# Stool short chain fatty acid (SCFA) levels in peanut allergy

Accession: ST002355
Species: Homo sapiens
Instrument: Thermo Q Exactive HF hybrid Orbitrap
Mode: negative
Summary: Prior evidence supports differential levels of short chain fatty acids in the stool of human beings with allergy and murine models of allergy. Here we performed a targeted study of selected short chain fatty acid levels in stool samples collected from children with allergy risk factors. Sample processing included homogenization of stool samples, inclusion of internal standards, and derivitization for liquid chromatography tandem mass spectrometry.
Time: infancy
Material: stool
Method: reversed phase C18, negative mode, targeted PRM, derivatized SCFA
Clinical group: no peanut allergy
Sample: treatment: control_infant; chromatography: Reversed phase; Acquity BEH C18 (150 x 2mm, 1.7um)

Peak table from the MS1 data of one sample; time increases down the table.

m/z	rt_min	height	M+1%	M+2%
274.961	6.08	6.0e3	-	-
354.898	6.08	5.0e3	-	-
235.991	6.09	1.3e4	-	-
153.996	6.09	1.2e4	-	-
197.923	6.09	9.0e3	-	-
180.812	6.09	7.5e3	-	-
207.984	6.09	6.4e3	-	-
276.923	6.09	6.0e3	-	-
165.930	6.09	5.8e3	-	-
297.056	6.09	9.0e3	-	-
342.095	6.09	5.8e3	-	-
434.873	6.09	5.0e3	-	-
362.184	6.10	1.3e4	-	-
318.953	6.10	8.5e3	-	-
453.927	6.10	6.3e3	-	-
197.043	6.10	6.0e3	-	-
267.887	6.10	5.4e3	-	-
380.924	6.10	5.0e3	-	-
182.921	6.10	2.4e4	-	-
324.909	6.10	5.2e3	-	-
327.974	6.10	1.6e4	-	-
214.949	6.10	6.8e3	-	-
155.873	6.10	6.3e3	-	-
174.997	6.11	2.5e4	-	-
181.016	6.11	1.3e4	-	-
196.947	6.11	9.0e3	-	-
441.893	6.11	6.1e3	-	-
256.937	6.11	6.1e3	-	-
303.074	6.11	1.1e4	-	-
489.830	6.11	7.3e3	-	-
332.933	6.11	5.8e3	-	-
276.980	6.11	5.0e3	-	-
389.124	6.12	1.1e4	-	-
416.143	6.12	8.3e3	-	-
310.858	6.12	5.2e3	-	-
489.872	6.13	7.7e3	-	-
271.902	6.13	5.2e3	-	-
280.939	6.13	5.0e3	-	-
382.220	6.13	1.3e4	-	-
181.017	6.14	8.2e3	-	-
235.992	6.14	8.0e3	-	-
303.933	6.14	6.1e3	-	-
179.034	6.14	5.6e3	-	-
174.914	6.14	2.4e4	-	-
235.861	6.14	1.2e4	-	-
339.912	6.14	8.7e3	-	-
261.135	6.14	8.0e3	-	-
160.892	6.14	7.9e3	-	-
188.887	6.14	7.3e3	-	-
296.089	6.14	6.2e3	-	-
456.880	6.14	5.9e3	-	-
162.982	6.14	5.7e3	-	-
321.121	6.14	5.4e3	-	-
300.986	6.15	5.2e3	-	-
174.997	6.16	2.2e4	-	-
235.990	6.16	1.2e4	-	-
181.015	6.16	1.2e4	-	-
264.910	6.16	5.3e3	-	-
196.944	6.16	5.3e3	-	-
237.956	6.16	5.1e3	-	-
390.893	6.16	5.0e3	-	-
334.881	6.17	8.1e3	-	-
281.140	6.17	7.7e3	-	-
443.028	6.17	2.0e4	-	-
396.073	6.17	7.8e3	-	-
327.145	6.17	5.7e3	-	-
423.844	6.17	5.3e3	-	-
164.046	6.17	2.1e4	-	-
402.069	6.17	1.5e4	-	-
474.069	6.17	1.2e4	-	-
199.899	6.17	1.1e4	-	-
388.137	6.17	6.7e3	-	-
179.034	6.17	6.3e3	-	-
240.903	6.17	5.8e3	-	-
193.926	6.17	5.2e3	-	-
480.086	6.18	2.6e4	17	-
345.108	6.18	1.3e4	-	-
382.138	6.18	1.2e4	-	-
431.980	6.18	6.1e3	-	-
199.921	6.18	5.6e3	-	-
222.906	6.18	5.5e3	-	-
404.066	6.18	5.2e3	-	-
423.008	6.18	9.9e3	-	-
406.092	6.18	8.2e3	-	-
241.102	6.19	1.3e4	-	-
397.022	6.19	8.5e3	-	-
389.102	6.19	8.3e3	-	-
392.870	6.19	7.5e3	-	-
284.932	6.19	6.1e3	-	-
415.867	6.19	6.1e3	-	-
161.035	6.19	5.8e3	-	-
384.110	6.19	5.6e3	-	-
207.051	6.19	5.4e3	-	-
155.071	6.19	5.4e3	-	-
182.921	6.19	2.0e4	-	-
277.915	6.19	1.4e4	-	-
232.998	6.19	9.1e3	-	-
384.863	6.19	6.6e3	-	-
198.922	6.19	5.1e3	-	-
181.016	6.20	9.8e3	-	-
220.073	6.20	6.9e3	-	-
166.014	6.20	5.7e3	-	-
174.998	6.20	2.1e4	-	-
295.051	6.20	1.2e4	-	-
235.990	6.20	1.1e4	-	-
171.019	6.20	7.8e3	-	-
382.912	6.20	5.2e3	-	-
238.083	6.20	1.0e4	-	-
240.925	6.20	7.2e3	-	-
194.966	6.20	5.2e3	-	-
280.008	6.20	5.2e3	-	-
154.898	6.21	9.5e3	-	-
162.982	6.21	5.2e3	-	-
174.996	6.21	1.7e4	-	-
168.906	6.21	5.7e3	-	-
314.874	6.22	5.2e3	-	-
320.064	6.22	1.9e4	-	-
355.957	6.22	1.4e4	-	-
265.851	6.22	9.1e3	-	-
235.963	6.22	7.4e3	-	-
180.812	6.22	7.2e3	-	-
267.887	6.22	7.0e3	-	-
168.920	6.22	6.2e3	-	-
356.965	6.22	6.0e3	-	-
356.925	6.22	5.0e3	-	-
222.088	6.22	5.0e3	-	-
353.959	6.23	1.6e4	-	-
245.161	6.23	5.4e3	-	-
224.883	6.23	5.1e3	-	-
298.888	6.23	5.0e3	-	-
354.967	6.23	6.2e3	-	-
325.056	6.24	8.4e3	-	-
296.891	6.24	7.1e3	-	-
295.882	6.24	6.4e3	-	-
354.896	6.24	5.1e3	-	-
443.832	6.24	5.6e3	-	-
207.976	6.25	5.6e3	-	-
352.116	6.25	5.2e3	-	-
199.899	6.25	1.1e4	-	-
342.948	6.25	8.1e3	-	-
193.050	6.25	5.0e3	-	-
309.085	6.26	1.0e4	-	-
296.053	6.26	7.7e3	-	-
231.956	6.26	5.3e3	-	-
219.052	6.26	8.9e3	-	-
326.075	6.26	7.7e3	-	-
280.939	6.26	6.7e3	-	-
158.014	6.26	5.5e3	-	-
299.056	6.26	5.3e3	-	-
365.890	6.27	9.6e3	-	-
282.880	6.27	5.6e3	-	-
270.949	6.27	5.4e3	-	-
156.915	6.27	5.1e3	-	-
421.843	6.27	6.6e3	-	-
420.860	6.27	6.6e3	-	-
288.915	6.27	5.8e3	-	-
310.105	6.27	5.2e3	-	-
390.893	6.27	5.0e3	-	-
318.875	6.27	5.0e3	-	-
216.937	6.28	6.0e3	-	-
315.864	6.28	5.6e3	-	-
215.010	6.28	2.9e4	-	-
341.111	6.28	1.9e4	-	-
455.214	6.28	1.8e4	-	-
199.899	6.28	1.1e4	-	-
196.947	6.28	7.9e3	-	-
468.898	6.28	5.1e3	-	-
294.129	6.29	2.5e4	16	-
292.871	6.29	5.0e3	-	-
261.893	6.29	5.4e3	-	-
174.997	6.30	2.3e4	-	-
235.991	6.30	1.2e4	-	-
181.016	6.30	1.1e4	-	-
322.115	6.30	6.8e3	-	-
244.888	6.30	6.7e3	-	-
264.063	6.30	6.4e3	-	-
323.939	6.30	5.8e3	-	-
207.985	6.30	5.5e3	-	-
245.161	6.30	5.0e3	-	-
291.110	6.30	2.2e4	-	-
320.118	6.30	2.0e4	-	-
296.089	6.30	1.6e4	-	-
458.863	6.30	5.9e3	-	-
174.916	6.31	1.3e4	-	-
323.100	6.31	8.1e3	-	-
243.011	6.31	6.6e3	-	-
398.135	6.31	6.5e3	-	-
352.129	6.31	7.0e3	-	-
381.033	6.32	5.9e3	-	-
168.906	6.32	5.6e3	-	-
224.068	6.32	5.1e3	-	-
274.961	6.32	6.5e3	-	-
377.858	6.32	5.4e3	-	-
423.844	6.32	5.3e3	-	-
174.914	6.33	2.5e4	-	-
180.929	6.33	1.2e4	-	-
170.870	6.33	8.9e3	-	-
264.929	6.33	5.7e3	-	-
276.922	6.33	5.7e3	-	-
392.847	6.33	5.3e3	-	-
416.848	6.33	5.3e3	-	-
215.868	6.33	2.8e4	-	-
199.899	6.33	1.1e4	-	-
180.812	6.33	7.9e3	-	-
339.909	6.33	7.6e3	-	-
193.926	6.33	7.0e3	-	-
198.922	6.33	6.6e3	-	-
192.932	6.33	5.6e3	-	-
267.848	6.33	5.5e3	-	-
183.913	6.33	5.2e3	-	-
295.882	6.33	5.0e3	-	-
279.110	6.34	2.8e4	-	-
187.873	6.34	7.0e3	-	-
342.106	6.34	6.7e3	-	-
171.940	6.34	6.5e3	-	-
282.074	6.34	2.2e4	-	-
184.889	6.34	5.7e3	-	-
363.876	6.34	5.4e3	-	-
289.891	6.34	5.3e3	-	-
376.183	6.35	1.6e4	-	-
339.095	6.36	5.9e3	-	-
237.956	6.36	5.3e3	-	-
337.116	6.36	1.3e4	-	-
380.923	6.36	5.7e3	-	-
280.008	6.36	5.2e3	-	-
237.898	6.36	5.2e3	-	-
272.945	6.36	5.1e3	-	-
275.114	6.36	5.0e3	-	-
199.899	6.37	9.9e3	-	-
377.844	6.37	6.4e3	-	-
278.079	6.37	1.1e4	-	-
356.086	6.37	6.2e3	-	-
355.894	6.37	5.6e3	-	-
169.086	6.38	5.1e3	-	-
396.051	6.38	6.4e3	-	-
482.878	6.39	5.6e3	-	-
396.883	6.39	5.3e3	-	-
182.921	6.39	2.1e4	-	-
312.140	6.39	1.3e4	-	-
177.952	6.39	5.7e3	-	-
184.950	6.39	5.2e3	-	-
265.890	6.39	1.7e4	-	-
307.105	6.39	9.3e3	-	-
388.101	6.39	9.0e3	-	-
242.876	6.39	7.0e3	-	-
390.893	6.39	5.8e3	-	-
291.866	6.39	5.8e3	-	-
248.891	6.39	5.4e3	-	-
199.899	6.40	9.3e3	-	-
196.922	6.40	8.8e3	-	-
339.912	6.40	7.7e3	-	-
159.893	6.40	7.5e3	-	-
435.895	6.40	5.2e3	-	-
300.920	6.40	5.2e3	-	-
235.862	6.40	1.3e4	-	-
437.092	6.40	6.2e3	-	-
294.074	6.40	5.7e3	-	-
471.138	6.41	3.0e4	22	-
207.878	6.41	6.9e3	-	-
493.120	6.41	6.4e3	-	-
306.068	6.41	6.3e3	-	-
283.930	6.41	5.0e3	-	-
283.955	6.41	5.0e3	-	-
461.109	6.41	1.1e4	-	-
168.923	6.41	1.0e4	-	-
488.128	6.41	5.6e3	-	-
354.896	6.41	5.1e3	-	-
331.090	6.42	2.4e4	-	-
304.071	6.42	1.6e4	-	-
382.088	6.42	1.3e4	-	-
193.932	6.42	5.2e3	-	-
180.929	6.42	1.3e4	-	-
199.899	6.42	1.0e4	-	-
196.885	6.42	8.6e3	-	-
166.943	6.42	5.4e3	-	-
163.897	6.43	5.5e3	-	-
191.145	6.43	5.9e3	-	-
365.890	6.43	9.7e3	-	-
331.082	6.44	7.1e3	-	-
162.838	6.44	7.0e3	-	-
292.058	6.44	1.4e4	-	-
172.867	6.44	5.6e3	-	-
241.892	6.45	5.8e3	-	-
174.998	6.45	1.3e4	-	-
235.993	6.45	6.6e3	-	-
181.017	6.45	6.4e3	-	-
174.915	6.46	2.5e4	-	-
469.914	6.46	8.3e3	-	-
352.920	6.46	7.7e3	-	-
377.858	6.46	5.2e3	-	-
160.915	6.46	5.1e3	-	-
287.913	6.46	5.6e3	-	-
265.060	6.47	1.4e4	-	-
364.949	6.47	8.0e3	-	-
365.957	6.47	7.2e3	-	-
398.957	6.47	7.1e3	-	-
302.037	6.47	6.2e3	-	-
199.097	6.47	5.6e3	-	-
476.973	6.47	5.4e3	-	-
259.920	6.47	5.2e3	-	-
422.946	6.47	5.2e3	-	-
300.040	6.48	2.0e4	-	-
400.038	6.48	1.5e4	-	-
322.022	6.48	8.3e3	-	-
400.910	6.48	7.1e3	-	-
408.986	6.48	6.7e3	-	-
394.021	6.48	1.0e4	-	-
207.976	6.48	6.2e3	-	-
318.876	6.48	5.9e3	-	-
199.899	6.49	1.2e4	-	-
220.913	6.49	5.8e3	-	-
263.055	6.49	5.0e3	-	-
378.056	6.49	1.5e4	-	-
181.016	6.49	1.2e4	-	-
180.812	6.49	8.2e3	-	-
207.984	6.49	6.7e3	-	-
447.910	6.49	6.6e3	-	-
230.900	6.49	6.6e3	-	-
298.888	6.49	5.4e3	-	-
187.888	6.49	5.2e3	-	-
289.891	6.50	5.9e3	-	-
276.923	6.50	5.9e3	-	-
174.916	6.50	1.3e4	-	-
369.922	6.50	5.0e3	-	-
298.105	6.51	2.1e4	-	-
201.932	6.51	9.5e3	-	-
334.082	6.51	9.2e3	-	-
474.248	6.51	8.2e3	-	-
171.019	6.51	7.1e3	-	-
361.101	6.51	5.9e3	-	-
162.982	6.51	5.6e3	-	-
356.925	6.51	5.3e3	-	-
235.864	6.51	6.6e3	-	-
180.931	6.51	6.3e3	-	-
256.937	6.51	5.4e3	-	-
252.099	6.52	2.0e4	-	-
344.110	6.52	9.7e3	-	-
323.100	6.52	6.7e3	-	-
292.871	6.52	5.7e3	-	-
271.902	6.52	5.4e3	-	-
423.844	6.52	5.2e3	-	-
254.942	6.52	6.3e3	-	-
433.837	6.52	5.3e3	-	-
199.921	6.52	5.1e3	-	-
155.873	6.53	5.8e3	-	-
287.913	6.53	5.5e3	-	-
206.057	6.54	2.5e4	-	-
443.832	6.54	6.5e3	-	-
290.874	6.54	5.2e3	-	-
495.847	6.54	1.0e4	-	-
346.105	6.54	5.8e3	-	-
174.996	6.55	2.4e4	-	-
182.921	6.55	2.2e4	-	-
320.904	6.55	1.2e4	-	-
275.187	6.55	9.5e3	-	-
415.867	6.55	6.9e3	-	-
224.883	6.55	5.4e3	-	-
440.191	6.56	2.6e4	-	-
174.002	6.56	9.2e3	-	-
288.915	6.56	5.9e3	-	-
199.899	6.56	1.1e4	-	-
336.042	6.56	8.5e3	-	-
179.034	6.57	9.2e3	-	-
241.072	6.58	1.0e4	-	-
254.078	6.58	6.1e3	-	-
199.097	6.58	5.9e3	-	-
231.043	6.58	5.0e3	-	-
215.010	6.59	2.7e4	-	-
309.857	6.59	7.9e3	-	-
481.878	6.59	6.2e3	-	-
332.933	6.59	5.3e3	-	-
259.919	6.59	5.3e3	-	-
369.861	6.60	1.3e4	-	-
290.079	6.60	8.8e3	-	-
323.910	6.60	7.0e3	-	-
308.053	6.60	2.3e4	-	-
301.080	6.60	9.5e3	-	-
434.874	6.60	5.4e3	-	-
160.915	6.60	5.0e3	-	-
303.932	6.60	5.0e3	-	-
277.067	6.61	1.0e4	-	-
196.947	6.61	9.0e3	-	-
267.887	6.61	6.6e3	-	-
310.105	6.61	5.5e3	-	-
193.926	6.61	5.5e3	-	-
165.930	6.61	5.0e3	-	-
391.897	6.61	5.0e3	-	-
284.932	6.61	6.7e3	-	-
199.899	6.62	1.0e4	-	-
396.051	6.62	1.0e4	-	-
276.063	6.62	6.0e3	-	-
272.945	6.62	5.7e3	-	-
400.112	6.62	5.3e3	-	-
329.090	6.62	2.5e4	-	-
416.848	6.62	6.3e3	-	-
158.014	6.62	5.6e3	-	-
169.086	6.62	5.1e3	-	-
184.950	6.62	5.1e3	-	-
204.937	6.63	6.5e3	-	-
295.906	6.63	5.4e3	-	-
